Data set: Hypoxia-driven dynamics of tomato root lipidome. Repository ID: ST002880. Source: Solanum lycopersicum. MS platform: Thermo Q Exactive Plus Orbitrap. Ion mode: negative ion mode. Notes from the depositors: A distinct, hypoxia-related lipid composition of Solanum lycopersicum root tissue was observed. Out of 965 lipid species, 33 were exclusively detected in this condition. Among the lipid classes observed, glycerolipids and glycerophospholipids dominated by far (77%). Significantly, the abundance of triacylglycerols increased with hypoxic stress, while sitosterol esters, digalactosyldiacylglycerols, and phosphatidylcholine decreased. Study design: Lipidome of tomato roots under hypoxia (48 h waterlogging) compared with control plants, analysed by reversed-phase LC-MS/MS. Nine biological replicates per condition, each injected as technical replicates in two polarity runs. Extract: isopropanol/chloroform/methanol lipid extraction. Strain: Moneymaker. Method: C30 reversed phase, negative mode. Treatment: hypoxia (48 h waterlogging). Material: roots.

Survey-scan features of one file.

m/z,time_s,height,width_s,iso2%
341.857,905,1.5e5,21,-
158.981,905,8.7e4,15,-
111.007,905,6.6e4,56,-
766.539,907,5.1e5,11,14
112.980,907,1.6e5,25,-
332.827,907,8.2e4,13,-
101.923,907,8.1e4,42,-
160.934,907,8.1e4,18,-
115.924,907,7.4e4,41,-
114.933,909,3.5e5,39,-
226.978,909,2.2e5,18,-
342.855,909,2.1e5,21,-
130.928,909,2.1e5,40,-
697.482,909,2.1e5,24,-
112.945,909,1.8e5,15,-
303.899,909,9.6e4,13,-
711.498,909,9.0e4,16,-
407.169,909,7.1e4,21,-
160.990,909,6.8e4,44,-
261.914,909,6.5e4,24,-
258.901,910,4.7e5,13,-
101.932,910,3.6e5,39,-
142.928,910,3.6e5,39,-
117.918,910,3.3e5,21,-
200.858,910,2.5e5,13,-
134.921,910,1.2e5,23,-
551.199,910,1.2e5,16,-
128.927,910,1.1e5,13,-
199.850,910,9.9e4,15,-
115.915,910,7.3e4,10,-
334.855,910,6.8e4,15,-
201.858,910,6.7e4,11,-
594.511,910,6.2e4,10,-
629.127,910,5.8e4,11,-
183.897,910,5.7e4,19,-
144.959,910,5.6e4,37,-
119.923,910,5.4e4,15,-
158.969,912,8.6e4,39,-
206.883,912,6.5e4,16,-
643.179,913,2.6e5,32,20
127.039,913,1.0e5,6,-
158.909,913,7.3e4,34,-
877.453,918,1.1e5,14,24
216.853,920,2.5e5,8,-
828.449,920,8.5e4,8,-
728.591,922,7.1e4,13,-
159.041,922,5.0e4,18,-
135.894,922,4.9e4,26,-
773.534,923,1.8e5,14,14
134.893,925,3.2e5,34,-
567.382,925,2.9e5,11,26
778.561,925,1.9e5,14,14
136.890,925,1.3e5,32,-
702.508,925,1.2e5,29,-
113.023,926,2.4e5,6,-
213.910,926,1.1e5,27,-
954.659,926,1.1e5,9,-
951.513,926,1.0e5,11,-
102.931,926,9.3e4,37,-
336.856,926,8.3e4,13,-
158.981,926,8.1e4,24,-
159.039,926,6.7e4,35,-
157.900,926,6.6e4,22,-
115.960,926,6.3e4,40,-
766.539,928,1.5e5,9,-
112.945,928,1.5e5,13,-
582.510,928,1.4e5,11,-
160.917,928,1.2e5,35,-
259.901,928,1.2e5,13,-
937.610,928,1.0e5,11,-
303.898,928,9.9e4,13,-
118.935,928,9.7e4,40,-
118.931,928,6.4e4,17,-
115.923,928,6.3e4,19,-
115.878,928,6.3e4,13,-
210.916,928,6.0e4,14,-
761.534,929,3.9e5,13,13
112.980,929,1.6e5,22,-
696.489,929,6.7e4,9,-
650.498,929,5.8e4,10,-
799.558,931,4.1e5,10,13
127.039,931,1.2e5,25,-
146.922,934,3.0e5,45,-
112.946,934,1.6e5,19,-
248.960,934,1.1e5,27,-
523.356,934,1.0e5,10,27
112.998,934,7.0e4,19,-
842.592,936,3.6e5,13,17
953.506,937,5.5e4,14,-
601.344,940,2.7e5,11,61
787.551,940,6.7e4,13,-
715.336,940,5.7e4,13,-
963.627,942,3.9e5,13,17
863.566,942,6.8e4,13,-
788.547,942,6.6e4,14,-
825.574,944,2.9e5,11,17
112.998,944,8.0e4,10,-
127.039,945,9.7e4,6,-
178.977,945,6.7e4,47,-
340.860,947,7.0e4,48,-
112.980,949,1.7e5,29,-
115.915,949,5.6e4,18,-
299.919,949,5.3e4,32,-
206.972,950,1.5e5,48,-
343.852,950,7.8e4,31,-
597.189,952,2.8e5,34,-
112.988,952,1.8e5,228,-
552.202,952,7.2e4,45,-
800.545,952,7.1e4,11,-
407.169,953,9.5e4,29,-
894.607,955,5.6e4,10,-
203.883,955,5.2e4,31,-
690.508,957,2.4e5,10,-
162.892,957,2.0e5,31,-
341.857,957,1.9e5,32,-
989.642,957,1.9e5,13,22
184.889,957,1.0e5,34,-
176.912,957,7.4e4,14,-
158.892,957,6.4e4,13,-
224.880,958,1.5e5,31,-
144.065,958,1.4e5,140,-
128.927,958,8.2e4,29,-
115.923,958,5.1e4,29,-
226.978,960,3.6e5,26,-
749.534,960,3.3e5,11,14
643.179,960,1.8e5,29,20
173.925,960,1.7e5,53,-
159.893,960,1.3e5,32,-
673.481,960,1.2e5,29,-
127.039,960,1.1e5,36,-
160.934,960,9.1e4,26,-
186.887,960,7.7e4,21,-
158.908,960,6.8e4,18,-
210.916,960,6.8e4,27,-
115.878,960,6.7e4,14,-
111.007,960,6.7e4,42,-
228.905,960,6.5e4,29,-
330.857,960,5.6e4,14,-
256.906,960,5.2e4,16,-
629.127,960,5.1e4,23,-
200.884,960,5.0e4,31,-
133.922,961,4.6e5,29,-
101.932,961,3.8e5,27,-
200.858,961,2.9e5,13,-
134.893,961,2.9e5,16,-
113.023,961,2.7e5,28,-
219.878,961,2.6e5,29,-
220.877,961,2.5e5,29,-
131.914,961,1.4e5,31,-
160.978,961,1.4e5,29,-
199.850,961,1.3e5,14,-
134.921,961,1.3e5,27,-
160.917,961,1.2e5,27,-
303.898,961,1.1e5,16,-
336.856,961,1.0e5,13,-
583.137,961,9.1e4,27,-
161.893,961,8.4e4,31,-
334.855,961,8.4e4,13,-
201.858,961,7.6e4,13,-
158.969,961,7.3e4,18,-
159.039,961,7.1e4,29,-
160.990,961,6.0e4,31,-
260.916,961,5.2e4,18,-
189.920,963,4.5e5,31,-
160.973,963,3.8e5,27,-
222.878,963,3.8e5,29,-
142.928,963,3.6e5,16,-
145.930,963,3.2e5,27,-
216.879,963,2.2e5,31,-
130.928,963,2.1e5,27,-
221.878,963,1.6e5,29,-
213.910,963,1.4e5,18,-
118.935,963,1.3e5,26,-
188.887,963,1.2e5,27,-
259.900,963,1.2e5,13,-
136.890,963,1.0e5,11,-
333.856,963,9.2e4,11,-
102.930,963,9.1e4,26,-
770.571,963,9.0e4,10,-
261.914,963,8.9e4,35,-
158.968,963,8.2e4,29,-
164.894,963,8.1e4,29,-
828.576,963,8.1e4,11,-
189.888,963,8.0e4,26,-
144.959,963,6.7e4,26,-
119.923,963,5.9e4,23,-
100.945,963,5.8e4,14,-
190.920,963,5.3e4,27,-
118.923,965,4.2e5,27,-
112.980,965,1.9e5,34,-
332.827,965,1.5e5,24,-
160.892,965,1.4e5,32,-
156.894,965,1.4e5,31,-
187.888,965,9.6e4,32,-
101.940,965,8.0e4,31,-
206.883,965,7.2e4,32,-
192.890,965,7.1e4,29,-
322.798,965,6.7e4,10,-
331.829,965,5.0e4,26,-
342.855,966,3.1e5,31,-
190.888,966,1.5e5,32,-
218.877,966,1.4e5,29,-
112.998,966,8.2e4,39,-
183.897,966,7.9e4,29,-
257.908,966,7.0e4,51,-
204.882,966,5.6e4,27,-
792.576,968,4.4e5,11,14
598.191,968,1.3e5,34,-
677.584,968,5.7e4,10,-
754.539,969,2.2e5,11,-
756.554,973,1.8e5,11,-
951.626,973,7.3e4,10,-
979.521,974,6.6e4,13,-
239.059,976,6.6e4,14,-
165.040,976,6.1e4,11,-
856.607,978,2.4e5,13,15
814.559,978,9.0e4,11,-
596.526,978,5.1e4,11,-
111.007,980,4.9e4,6,-
989.642,981,3.7e5,10,19
698.504,981,1.5e5,13,-
813.575,981,8.6e4,12,-
581.526,981,6.9e4,8,-
870.623,981,5.4e4,21,-
117.018,982,1.9e5,123,-
551.199,983,2.3e5,10,-
580.495,983,9.4e4,11,-
863.565,986,1.2e5,11,-
117.918,987,3.2e5,8,-
216.853,987,2.3e5,21,-
146.922,989,3.1e5,40,-
977.642,989,1.8e5,10,22
148.938,989,8.7e4,533,-
151.988,989,5.5e4,90,-
130.928,991,2.2e5,10,-
158.981,991,1.1e5,26,-
314.860,991,5.1e4,27,-
332.826,992,1.6e5,21,-
112.946,992,1.4e5,19,-
113.024,992,8.2e4,15,-
193.038,992,7.1e4,26,-
111.007,992,5.5e4,31,-
705.512,992,5.3e4,8,-
114.933,994,4.5e5,39,-
342.855,994,4.5e5,23,-
341.857,994,2.8e5,26,-
256.906,994,1.5e5,16,-
343.852,994,1.3e5,18,-
260.899,994,7.3e4,14,-
331.829,994,6.3e4,19,-
307.904,994,5.9e4,21,-
242.906,994,5.6e4,11,-
259.901,995,2.9e5,16,-
146.922,995,2.6e5,27,-
699.498,995,1.7e5,51,-
201.858,995,1.7e5,16,-
340.859,995,1.3e5,23,-
158.967,995,1.1e5,21,-
198.864,995,9.6e4,14,-
274.896,995,7.8e4,14,-
334.823,995,5.6e4,19,-
642.531,997,1.3e5,13,-
127.039,997,1.2e5,42,-
135.894,997,6.8e4,24,-
779.604,997,6.5e4,22,-
756.509,997,5.6e4,11,-
844.607,999,3.3e5,13,19
712.574,1000,2.6e5,10,11
116.924,1000,6.5e4,19,-
490.786,1000,5.6e4,18,-
116.932,1000,5.5e4,13,-
226.978,1002,3.5e5,18,-
112.980,1002,1.9e5,44,-
826.553,1002,1.9e5,11,24
115.915,1002,8.7e4,32,-
814.605,1002,8.5e4,11,-
158.909,1002,8.4e4,27,-
115.879,1002,8.3e4,27,-
780.561,1002,8.1e4,10,-
700.501,1003,9.9e4,30,-
116.886,1003,5.1e4,35,-
704.523,1005,8.8e4,10,-
158.892,1005,6.8e4,19,-
251.885,1005,5.1e4,21,-
643.178,1010,3.1e5,23,-
738.507,1010,5.7e4,13,-
956.674,1012,2.2e5,10,20
891.469,1012,1.0e5,13,-
668.547,1012,5.8e4,8,-
768.555,1013,3.8e5,13,15
521.340,1015,9.8e4,13,-
930.659,1015,7.8e4,8,-
522.343,1015,5.7e4,10,-
597.189,1016,3.0e5,44,13
644.181,1016,1.8e5,23,-
806.591,1018,5.9e4,10,-
583.136,1020,9.8e4,44,-
112.998,1020,8.9e4,39,-
158.892,1021,8.9e4,10,-
112.990,1021,8.7e4,84,-
835.573,1023,5.0e4,10,-
191.107,1023,5.0e4,85,-
844.607,1024,4.1e5,15,17
112.980,1024,1.9e5,42,-
112.991,1024,5.9e4,27,-
116.932,1024,5.3e4,8,-
117.918,1026,3.4e5,13,-
826.560,1026,1.6e5,13,-
112.946,1026,1.5e5,23,-
115.915,1026,8.1e4,26,-
738.550,1028,7.0e4,11,-
670.563,1028,4.9e4,10,-
598.542,1029,5.2e5,11,11
666.529,1029,3.6e5,10,11
712.519,1029,2.5e5,11,20
770.571,1029,7.1e4,10,-
856.607,1033,4.4e5,11,18
832.608,1033,3.5e5,13,18
756.555,1033,2.5e5,13,19
127.039,1033,1.1e5,19,-
801.574,1033,5.9e4,16,-
164.894,1034,1.0e5,71,-
794.570,1036,1.2e5,10,-
840.576,1036,5.4e4,15,-
112.980,1037,1.8e5,24,-
112.946,1037,1.4e5,16,-
158.892,1037,1.0e5,56,-
142.928,1039,4.7e5,69,-
117.918,1039,3.9e5,13,-
196.854,1039,5.3e4,35,-
115.961,1041,7.4e4,40,-
159.041,1041,6.6e4,40,-
144.928,1042,5.2e4,13,-
158.967,1044,1.0e5,27,-
146.922,1045,2.7e5,82,-
827.590,1045,8.7e4,10,-
198.864,1045,6.2e4,42,-
144.916,1045,5.1e4,35,-
158.981,1047,1.1e5,90,-
115.924,1047,1.0e5,101,-
763.549,1047,9.9e4,11,-
116.931,1047,6.3e4,39,-
226.978,1049,4.4e5,71,-
117.918,1049,4.2e5,8,-
127.039,1049,9.4e4,16,-
113.024,1049,6.7e4,11,-
135.894,1049,6.2e4,42,-
119.933,1049,5.2e4,21,-
114.933,1050,4.6e5,74,-
260.899,1050,5.7e4,34,-
274.896,1052,7.3e4,23,-
112.981,1053,1.6e5,14,-
160.934,1053,1.1e5,74,-
116.924,1053,7.2e4,21,-
259.901,1055,2.0e5,42,-
144.865,1055,6.1e4,21,-
324.795,1055,5.6e4,42,-
144.928,1055,5.2e4,13,-
117.918,1057,4.2e5,18,-
199.850,1057,2.0e5,55,-
112.980,1057,1.9e5,31,-
303.898,1057,1.8e5,69,-
147.920,1058,2.1e5,166,-
547.297,1058,1.1e5,16,-
112.998,1058,1.1e5,52,-
115.923,1058,8.2e4,29,-
471.384,1060,5.2e5,8,-
756.555,1060,4.4e5,11,11
549.297,1060,1.2e5,19,-
115.959,1060,9.4e4,40,-
338.858,1060,8.1e4,53,-
159.039,1060,8.0e4,40,-
116.968,1060,5.8e4,51,-
545.296,1060,5.4e4,19,-
806.591,1063,8.3e4,14,-
548.299,1063,7.1e4,21,-
251.885,1063,6.3e4,61,-
115.915,1065,8.8e4,53,-
965.640,1065,5.5e4,8,-
969.679,1065,4.9e4,11,-
248.960,1066,9.7e4,48,-
334.824,1066,6.3e4,45,-
112.980,1068,2.0e5,11,-
112.980,1068,1.8e5,16,-
332.826,1068,1.6e5,74,-
322.798,1068,8.2e4,43,-
744.555,1069,1.1e5,10,-
193.034,1069,6.1e4,43,-
239.059,1069,5.6e4,13,-
827.589,1073,8.9e4,10,-
190.920,1073,7.1e4,69,-
116.923,1073,5.9e4,45,-
144.917,1073,5.2e4,15,-
213.918,1074,5.1e4,31,-
146.930,1076,4.9e4,109,-
551.199,1078,1.8e5,85,-
206.883,1078,1.2e5,74,-
257.908,1078,1.1e5,64,-
858.623,1078,5.5e4,11,-
299.919,1078,5.0e4,43,-
